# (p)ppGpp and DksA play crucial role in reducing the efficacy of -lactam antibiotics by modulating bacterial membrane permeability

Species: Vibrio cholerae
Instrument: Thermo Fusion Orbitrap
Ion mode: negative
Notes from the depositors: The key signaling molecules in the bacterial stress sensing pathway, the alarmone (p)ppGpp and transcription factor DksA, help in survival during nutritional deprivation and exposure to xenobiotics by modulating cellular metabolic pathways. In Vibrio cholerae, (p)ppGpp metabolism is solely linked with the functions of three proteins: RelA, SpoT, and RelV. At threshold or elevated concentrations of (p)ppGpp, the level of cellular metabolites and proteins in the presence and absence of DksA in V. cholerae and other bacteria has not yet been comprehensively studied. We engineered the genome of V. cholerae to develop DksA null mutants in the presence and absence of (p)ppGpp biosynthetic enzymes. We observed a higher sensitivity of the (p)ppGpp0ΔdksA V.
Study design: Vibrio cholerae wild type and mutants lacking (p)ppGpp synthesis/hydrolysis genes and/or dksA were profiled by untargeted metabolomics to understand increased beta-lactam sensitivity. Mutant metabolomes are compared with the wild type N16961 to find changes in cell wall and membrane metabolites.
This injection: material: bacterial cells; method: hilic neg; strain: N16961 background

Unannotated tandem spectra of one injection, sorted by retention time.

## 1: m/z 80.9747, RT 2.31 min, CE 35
-----
73.475 [100.00]
50.635 [97.46]
63.109 [96.39]
67.711 [91.06]
76.269 [85.94]
-----

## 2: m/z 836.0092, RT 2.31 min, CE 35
-----
70.946 [100.00]
140.976 [95.80]
87.972 [93.70]
142.972 [77.54]
72.943 [59.03]
123.949 [58.89]
407.990 [49.58]
89.969 [49.41]
195.976 [48.78]
409.986 [46.14]
-----

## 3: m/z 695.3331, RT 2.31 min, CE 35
-----
142.973 [100.00]
140.975 [81.54]
195.976 [79.64]
70.946 [60.55]
72.943 [54.69]
87.972 [50.63]
462.989 [41.92]
123.949 [40.26]
193.979 [39.18]
125.946 [37.40]
-----

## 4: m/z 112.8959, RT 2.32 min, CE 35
-----
68.995 [100.00]
100.948 [3.79]
79.920 [3.37]
64.051 [2.88]
-----

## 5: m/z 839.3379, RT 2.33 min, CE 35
-----
142.973 [100.00]
87.972 [97.36]
70.946 [96.09]
72.943 [83.01]
140.976 [72.85]
195.976 [71.48]
89.969 [62.06]
125.946 [60.64]
409.985 [56.45]
481.322 [51.90]
-----

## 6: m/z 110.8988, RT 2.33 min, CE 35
-----
110.899 [100.00]
75.008 [64.65]
91.904 [24.76]
92.866 [21.89]
-----

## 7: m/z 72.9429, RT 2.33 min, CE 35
-----
66.361 [100.00]
67.786 [90.48]
-----

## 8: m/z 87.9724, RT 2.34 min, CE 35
-----
76.505 [100.00]
84.769 [96.34]
68.763 [94.19]
-----

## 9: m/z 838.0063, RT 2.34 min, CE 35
-----
142.972 [100.00]
70.946 [93.41]
140.975 [88.38]
72.943 [74.61]
462.989 [70.80]
87.972 [65.38]
195.976 [61.67]
409.986 [48.90]
193.979 [45.83]
481.323 [45.65]
-----

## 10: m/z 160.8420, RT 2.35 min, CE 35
-----
160.841 [100.00]
87.008 [31.93]
130.079 [28.56]
132.977 [28.17]
113.885 [28.12]
113.966 [25.93]
82.078 [25.68]
84.090 [25.37]
-----

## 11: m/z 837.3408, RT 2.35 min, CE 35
-----
140.975 [100.00]
142.972 [86.77]
87.972 [82.52]
70.946 [78.47]
462.989 [73.34]
123.949 [61.77]
195.976 [58.35]
72.943 [54.93]
89.969 [54.05]
409.985 [50.78]
-----

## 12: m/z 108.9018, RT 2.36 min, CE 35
-----
108.902 [100.00]
68.170 [16.54]
56.251 [16.39]
79.149 [16.20]
107.328 [14.97]
78.036 [14.90]
64.138 [14.34]
72.121 [13.93]
-----

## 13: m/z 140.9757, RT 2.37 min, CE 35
-----
70.946 [100.00]
59.013 [67.19]
56.034 [16.06]
61.938 [14.94]
-----

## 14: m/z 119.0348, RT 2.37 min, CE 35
-----
59.014 [100.00]
-----

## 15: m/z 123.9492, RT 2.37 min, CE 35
-----
71.120 [100.00]
53.354 [98.97]
65.720 [93.41]
89.665 [89.11]
86.968 [89.06]
103.347 [88.33]
51.280 [87.16]
83.882 [87.01]
65.902 [84.47]
-----

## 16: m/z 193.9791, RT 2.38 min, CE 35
-----
70.946 [100.00]
87.972 [26.29]
158.082 [6.37]
89.005 [4.04]
85.015 [3.96]
87.970 [3.68]
-----

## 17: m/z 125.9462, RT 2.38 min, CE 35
-----
89.306 [100.00]
89.024 [96.97]
60.975 [88.77]
68.995 [86.33]
-----

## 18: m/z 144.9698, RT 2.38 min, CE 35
-----
83.050 [100.00]
101.060 [74.07]
59.013 [45.80]
72.943 [42.82]
74.940 [41.21]
108.872 [33.98]
95.091 [30.18]
-----

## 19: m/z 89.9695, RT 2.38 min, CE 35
-----
55.315 [100.00]
80.013 [82.18]
65.677 [81.20]
79.189 [79.20]
68.657 [77.05]
88.205 [76.76]
55.364 [72.07]
63.230 [69.53]
88.146 [67.29]
-----

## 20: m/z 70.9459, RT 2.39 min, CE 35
-----
70.946 [100.00]
52.421 [64.36]
66.328 [60.25]
52.825 [59.57]
-----

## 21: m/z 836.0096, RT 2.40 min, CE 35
-----
70.946 [100.00]
140.975 [97.71]
87.972 [63.92]
142.972 [60.25]
72.943 [44.41]
443.990 [44.04]
444.655 [43.31]
193.979 [40.87]
409.986 [37.43]
123.949 [36.08]
-----

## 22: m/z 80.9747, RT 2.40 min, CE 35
-----
54.026 [100.00]
59.924 [90.67]
-----

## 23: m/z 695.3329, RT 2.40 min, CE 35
-----
142.972 [100.00]
195.976 [70.02]
70.946 [66.36]
140.975 [59.67]
87.972 [50.54]
123.949 [42.92]
463.987 [38.62]
72.943 [37.70]
89.969 [37.62]
125.946 [35.77]
-----

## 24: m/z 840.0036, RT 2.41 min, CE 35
-----
70.946 [100.00]
142.972 [66.46]
89.969 [61.91]
464.985 [60.16]
140.975 [54.93]
87.972 [52.39]
193.978 [48.32]
195.975 [46.63]
125.946 [41.82]
72.943 [38.48]
-----

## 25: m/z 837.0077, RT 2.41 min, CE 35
-----
140.975 [100.00]
70.946 [91.46]
462.989 [85.40]
87.972 [75.29]
142.973 [72.31]
89.969 [54.44]
195.976 [53.47]
123.949 [48.14]
72.943 [46.78]
193.978 [45.41]
-----

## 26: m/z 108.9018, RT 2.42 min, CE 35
-----
108.902 [100.00]
78.756 [18.20]
63.729 [16.39]
71.787 [15.83]
71.665 [15.61]
51.179 [15.34]
82.755 [15.25]
65.847 [14.31]
74.965 [14.15]
-----

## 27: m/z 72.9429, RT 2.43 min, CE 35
-----
61.630 [100.00]
67.215 [97.80]
55.793 [94.68]
55.767 [94.19]
53.197 [84.52]
-----

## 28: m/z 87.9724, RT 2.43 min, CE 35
-----
80.018 [100.00]
51.018 [98.34]
70.013 [98.00]
62.900 [94.87]
81.933 [92.82]
73.951 [89.21]
73.099 [88.43]
68.019 [87.16]
67.077 [85.30]
81.945 [83.25]
-----

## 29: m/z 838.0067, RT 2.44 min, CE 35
-----
140.975 [100.00]
142.973 [73.58]
87.972 [64.36]
72.943 [55.62]
70.946 [48.90]
356.982 [39.36]
195.975 [38.87]
89.969 [35.01]
355.985 [33.30]
410.979 [32.32]
-----

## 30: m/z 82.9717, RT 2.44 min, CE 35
-----
53.087 [100.00]
51.527 [94.85]
66.265 [87.03]
64.657 [85.85]
69.135 [84.80]
54.302 [81.53]
55.322 [81.44]
70.627 [72.10]
-----

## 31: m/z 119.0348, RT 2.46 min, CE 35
-----
59.014 [100.00]
-----

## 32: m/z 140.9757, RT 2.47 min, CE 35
-----
59.014 [100.00]
-----

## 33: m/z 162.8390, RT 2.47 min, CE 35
-----
162.839 [100.00]
119.050 [10.72]
98.708 [6.32]
58.802 [5.51]
76.319 [5.47]
90.141 [5.27]
-----

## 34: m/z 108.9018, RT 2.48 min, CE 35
-----
108.901 [100.00]
106.492 [30.47]
50.612 [26.86]
89.866 [23.60]
58.505 [21.86]
50.215 [21.81]
-----

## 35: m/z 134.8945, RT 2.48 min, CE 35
-----
92.025 [100.00]
134.894 [29.32]
65.014 [26.93]
99.925 [12.81]
66.009 [9.17]
107.036 [3.04]
133.015 [2.41]
106.028 [2.06]
-----

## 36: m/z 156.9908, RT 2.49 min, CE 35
-----
59.014 [100.00]
-----

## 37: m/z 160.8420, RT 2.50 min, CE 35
-----
160.842 [100.00]
59.013 [15.01]
71.013 [13.66]
116.928 [9.74]
87.987 [8.09]
117.847 [7.10]
125.106 [6.90]
108.927 [6.70]
131.149 [6.39]
51.009 [5.75]
-----

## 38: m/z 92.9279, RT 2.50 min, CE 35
-----
65.014 [100.00]
59.013 [86.04]
65.998 [79.64]
82.973 [64.60]
-----

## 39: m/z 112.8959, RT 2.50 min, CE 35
-----
68.995 [100.00]
92.506 [4.13]
55.377 [3.86]
82.574 [3.77]
82.431 [3.50]
-----

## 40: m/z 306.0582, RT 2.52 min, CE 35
-----
61.988 [100.00]
94.925 [3.24]
-----

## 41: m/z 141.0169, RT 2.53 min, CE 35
-----
59.014 [100.00]
-----

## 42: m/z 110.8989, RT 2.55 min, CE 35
-----
80.965 [100.00]
110.898 [11.70]
64.966 [7.56]
98.958 [6.42]
-----

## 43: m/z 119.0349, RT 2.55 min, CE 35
-----
59.014 [100.00]
-----

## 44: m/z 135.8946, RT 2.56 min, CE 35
-----
92.025 [100.00]
65.014 [26.27]
93.028 [9.17]
66.009 [9.00]
135.894 [5.98]
93.022 [2.87]
99.925 [2.69]
61.988 [2.57]
106.028 [2.53]
133.015 [2.36]
-----

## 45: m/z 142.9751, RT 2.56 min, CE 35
-----
59.014 [100.00]
60.017 [2.11]
-----

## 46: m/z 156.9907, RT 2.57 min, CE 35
-----
59.014 [100.00]
-----

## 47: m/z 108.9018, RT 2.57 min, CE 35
-----
108.902 [100.00]
80.427 [70.36]
86.397 [66.21]
68.587 [64.01]
58.823 [59.28]
88.607 [58.50]
58.553 [55.86]
58.151 [55.13]
91.153 [54.93]
-----

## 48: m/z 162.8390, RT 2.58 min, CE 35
-----
162.839 [100.00]
91.295 [9.60]
63.599 [8.26]
73.482 [7.60]
-----

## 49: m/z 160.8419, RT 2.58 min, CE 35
-----
160.842 [100.00]
59.013 [15.98]
108.916 [8.50]
61.018 [8.32]
132.870 [6.71]
69.950 [6.68]
-----

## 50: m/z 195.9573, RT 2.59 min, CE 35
-----
160.842 [100.00]
122.024 [19.19]
92.025 [4.07]
64.039 [3.59]
-----

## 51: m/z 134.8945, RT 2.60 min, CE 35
-----
92.025 [100.00]
65.014 [23.96]
134.894 [18.49]
66.009 [9.22]
99.925 [7.64]
133.015 [2.84]
107.036 [2.28]
-----

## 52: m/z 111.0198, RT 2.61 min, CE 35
-----
111.020 [100.00]
94.027 [9.17]
-----

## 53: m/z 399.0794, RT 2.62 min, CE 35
-----
111.020 [100.00]
155.009 [48.17]
-----

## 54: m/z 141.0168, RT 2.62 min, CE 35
-----
59.014 [100.00]
-----

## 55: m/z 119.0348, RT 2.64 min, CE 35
-----
59.014 [100.00]
-----

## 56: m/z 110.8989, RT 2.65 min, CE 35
-----
107.282 [100.00]
79.299 [92.82]
102.976 [88.77]
55.337 [77.25]
-----

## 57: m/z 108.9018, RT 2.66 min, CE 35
-----
84.927 [100.00]
79.733 [98.63]
68.947 [95.75]
68.427 [92.63]
57.441 [90.23]
79.109 [76.81]
96.264 [74.46]
-----

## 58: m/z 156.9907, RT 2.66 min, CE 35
-----
59.014 [100.00]
-----

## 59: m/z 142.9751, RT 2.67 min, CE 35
-----
59.014 [100.00]
-----

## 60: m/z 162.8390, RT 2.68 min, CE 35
-----
89.024 [100.00]
162.839 [52.15]
122.867 [6.71]
88.002 [5.75]
-----

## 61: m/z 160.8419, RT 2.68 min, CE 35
-----
160.842 [100.00]
59.013 [24.28]
101.060 [14.32]
124.870 [11.11]
106.120 [10.55]
83.904 [10.08]
-----

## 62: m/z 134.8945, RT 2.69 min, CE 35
-----
92.025 [100.00]
65.014 [25.63]
134.894 [16.11]
66.009 [8.46]
99.925 [6.01]
133.015 [2.22]
-----

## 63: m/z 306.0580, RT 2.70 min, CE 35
-----
61.988 [100.00]
94.925 [2.13]
-----

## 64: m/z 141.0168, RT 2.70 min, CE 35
-----
59.014 [100.00]
-----

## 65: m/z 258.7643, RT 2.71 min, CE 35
-----
108.902 [100.00]
110.899 [99.41]
149.984 [7.30]
150.001 [7.15]
116.909 [5.66]
105.073 [5.65]
71.057 [5.46]
66.053 [5.25]
89.890 [5.11]
-----

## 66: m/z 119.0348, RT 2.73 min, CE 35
-----
59.014 [100.00]
-----

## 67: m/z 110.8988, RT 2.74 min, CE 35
-----
60.606 [100.00]
104.677 [96.30]
51.751 [94.52]
52.697 [91.38]
89.498 [85.35]
74.090 [80.92]
-----

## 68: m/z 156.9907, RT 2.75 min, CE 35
-----
59.014 [100.00]
-----

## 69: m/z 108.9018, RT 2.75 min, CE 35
-----
108.901 [100.00]
105.132 [96.44]
78.620 [92.29]
65.722 [85.94]
62.898 [73.05]
-----

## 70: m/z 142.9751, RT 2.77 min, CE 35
-----
59.014 [100.00]
-----

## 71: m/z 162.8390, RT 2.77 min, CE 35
-----
162.839 [100.00]
89.024 [48.93]
61.988 [21.83]
55.020 [12.12]
-----

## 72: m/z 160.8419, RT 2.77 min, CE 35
-----
160.842 [100.00]
59.013 [21.95]
149.989 [20.08]
149.981 [13.04]
148.034 [13.01]
122.837 [12.99]
53.021 [12.25]
149.973 [11.05]
62.993 [10.19]
-----

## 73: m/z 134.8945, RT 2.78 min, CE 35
-----
92.025 [100.00]
134.894 [38.43]
65.014 [25.95]
99.925 [15.23]
66.009 [7.93]
107.036 [3.41]
133.015 [3.25]
-----

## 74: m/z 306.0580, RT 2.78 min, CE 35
-----
61.988 [100.00]
-----

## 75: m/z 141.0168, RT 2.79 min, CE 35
-----
59.014 [100.00]
-----

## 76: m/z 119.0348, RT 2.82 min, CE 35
-----
59.014 [100.00]
-----

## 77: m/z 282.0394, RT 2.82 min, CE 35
-----
110.898 [100.00]
135.031 [75.38]
108.901 [58.86]
111.020 [49.60]
-----

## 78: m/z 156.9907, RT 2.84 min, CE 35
-----
59.014 [100.00]
-----

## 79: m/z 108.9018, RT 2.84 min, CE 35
-----
56.194 [100.00]
103.113 [99.12]
67.951 [92.63]
-----

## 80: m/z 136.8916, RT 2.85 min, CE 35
-----
136.891 [100.00]
99.925 [33.98]
61.988 [10.62]
93.045 [10.02]
93.034 [9.87]
-----

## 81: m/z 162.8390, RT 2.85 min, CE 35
-----
162.839 [100.00]
89.024 [25.95]
61.988 [23.49]
119.036 [20.24]
117.882 [16.06]
93.021 [15.78]
-----

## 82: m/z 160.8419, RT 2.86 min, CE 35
-----
160.842 [100.00]
59.013 [37.62]
116.928 [26.81]
87.008 [23.57]
-----

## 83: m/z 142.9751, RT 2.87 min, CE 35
-----
59.014 [100.00]
-----

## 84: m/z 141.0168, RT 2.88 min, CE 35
-----
59.014 [100.00]
-----

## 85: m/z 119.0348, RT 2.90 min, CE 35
-----
59.014 [100.00]
-----

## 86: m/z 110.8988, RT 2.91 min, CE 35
-----
63.030 [100.00]
71.314 [98.97]
89.868 [93.75]
84.123 [90.67]
64.134 [89.11]
91.220 [88.72]
-----

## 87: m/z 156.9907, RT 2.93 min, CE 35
-----
59.014 [100.00]
-----

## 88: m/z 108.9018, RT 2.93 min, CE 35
-----
53.047 [100.00]
108.902 [88.62]
55.176 [87.11]
93.832 [86.91]
75.676 [83.79]
72.614 [83.40]
102.626 [83.01]
55.425 [78.71]
74.749 [77.59]
-----

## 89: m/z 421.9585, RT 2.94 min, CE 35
-----
108.902 [100.00]
274.093 [71.97]
89.024 [18.40]
218.770 [4.05]
243.225 [3.55]
275.097 [3.39]
69.913 [3.18]
78.995 [3.10]
56.891 [2.97]
328.087 [2.95]
-----

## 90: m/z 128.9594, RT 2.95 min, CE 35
-----
85.029 [100.00]
57.034 [97.75]
68.970 [96.04]
93.096 [90.58]
82.068 [79.98]
-----

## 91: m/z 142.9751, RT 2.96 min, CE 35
-----
59.014 [100.00]
-----

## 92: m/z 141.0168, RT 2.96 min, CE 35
-----
59.014 [100.00]
-----

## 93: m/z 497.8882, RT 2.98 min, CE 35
-----
274.093 [100.00]
108.902 [55.22]
110.899 [46.02]
150.000 [19.78]
89.024 [16.64]
149.979 [16.48]
149.972 [15.42]
149.959 [14.37]
150.013 [13.44]
422.945 [12.55]
-----

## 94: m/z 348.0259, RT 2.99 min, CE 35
-----
274.093 [100.00]
89.024 [50.54]
335.175 [12.57]
202.071 [12.17]
236.773 [11.33]
64.946 [11.17]
222.806 [10.54]
336.761 [10.21]
-----

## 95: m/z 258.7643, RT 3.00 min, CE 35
-----
108.902 [100.00]
110.899 [83.74]
199.170 [16.55]
221.842 [11.49]
67.060 [9.19]
204.005 [9.05]
128.166 [8.75]
114.865 [8.56]
74.036 [8.52]
115.980 [7.84]
-----

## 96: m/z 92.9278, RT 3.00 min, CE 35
-----
65.014 [100.00]
55.706 [38.84]
64.001 [38.13]
75.302 [38.11]
71.079 [36.35]
-----

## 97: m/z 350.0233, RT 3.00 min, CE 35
-----
108.901 [100.00]
274.093 [55.27]
92.927 [38.70]
260.215 [33.25]
250.760 [31.93]
260.230 [31.86]
230.218 [31.32]
74.959 [31.03]
73.990 [30.18]
138.022 [30.13]
-----

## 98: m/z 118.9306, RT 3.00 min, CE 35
-----
59.014 [100.00]
-----

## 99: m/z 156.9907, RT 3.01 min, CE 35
-----
59.014 [100.00]
-----

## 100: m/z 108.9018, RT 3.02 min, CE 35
-----
108.901 [100.00]
71.022 [85.55]
61.990 [74.90]
54.993 [73.05]
85.002 [71.19]
-----

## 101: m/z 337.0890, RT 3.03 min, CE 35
-----
61.988 [100.00]
110.899 [48.00]
112.896 [33.59]
108.901 [24.43]
274.093 [18.33]
66.911 [9.41]
207.151 [9.31]
-----

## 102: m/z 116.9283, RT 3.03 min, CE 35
-----
99.925 [100.00]
116.928 [78.22]
73.029 [41.72]
59.014 [39.45]
98.958 [7.41]
-----

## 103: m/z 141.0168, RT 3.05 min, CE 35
-----
59.014 [100.00]
-----

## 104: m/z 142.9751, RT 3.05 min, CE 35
-----
59.014 [100.00]
-----

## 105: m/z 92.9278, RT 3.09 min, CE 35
-----
65.014 [100.00]
66.639 [88.43]
61.732 [72.51]
53.619 [70.07]
50.905 [66.46]
67.417 [66.31]
50.391 [65.33]
-----

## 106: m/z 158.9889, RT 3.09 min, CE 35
-----
59.014 [100.00]
61.018 [5.35]
60.017 [3.21]
128.080 [2.11]
-----

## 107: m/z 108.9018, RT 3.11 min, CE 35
-----
103.232 [100.00]
65.282 [97.12]
69.233 [96.29]
80.817 [95.26]
85.859 [91.89]
68.475 [88.04]
92.286 [81.15]
-----

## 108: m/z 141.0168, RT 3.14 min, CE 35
-----
59.014 [100.00]
-----

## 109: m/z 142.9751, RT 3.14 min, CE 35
-----
59.014 [100.00]
66.003 [2.21]
53.004 [2.08]
-----

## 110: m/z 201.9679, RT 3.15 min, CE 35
-----
128.035 [100.00]
74.045 [4.26]
68.977 [3.97]
144.857 [3.61]
87.907 [3.52]
51.901 [3.32]
-----

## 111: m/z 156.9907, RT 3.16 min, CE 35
-----
59.014 [100.00]
-----

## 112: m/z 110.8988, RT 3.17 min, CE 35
-----
67.030 [100.00]
56.922 [11.25]
63.027 [10.90]
62.908 [10.28]
-----

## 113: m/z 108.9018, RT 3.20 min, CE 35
-----
107.392 [100.00]
106.889 [98.44]
61.796 [88.38]
56.108 [86.77]
-----

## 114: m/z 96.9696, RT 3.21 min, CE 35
-----
60.993 [100.00]
58.408 [22.64]
52.081 [21.04]
60.762 [20.97]
82.391 [20.89]
65.581 [20.24]
62.910 [20.14]
76.674 [19.63]
-----

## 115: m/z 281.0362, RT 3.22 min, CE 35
-----
108.901 [100.00]
223.084 [52.19]
76.912 [45.94]
-----

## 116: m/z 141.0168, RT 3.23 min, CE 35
-----
59.014 [100.00]
-----

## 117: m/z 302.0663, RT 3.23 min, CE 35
-----
135.031 [100.00]
267.073 [82.91]
92.928 [8.58]
109.952 [6.21]
158.005 [6.21]
53.057 [6.09]
188.094 [5.90]
181.878 [5.85]
89.981 [5.60]
97.069 [4.99]
-----

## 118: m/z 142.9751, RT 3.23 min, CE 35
-----
59.014 [100.00]
-----
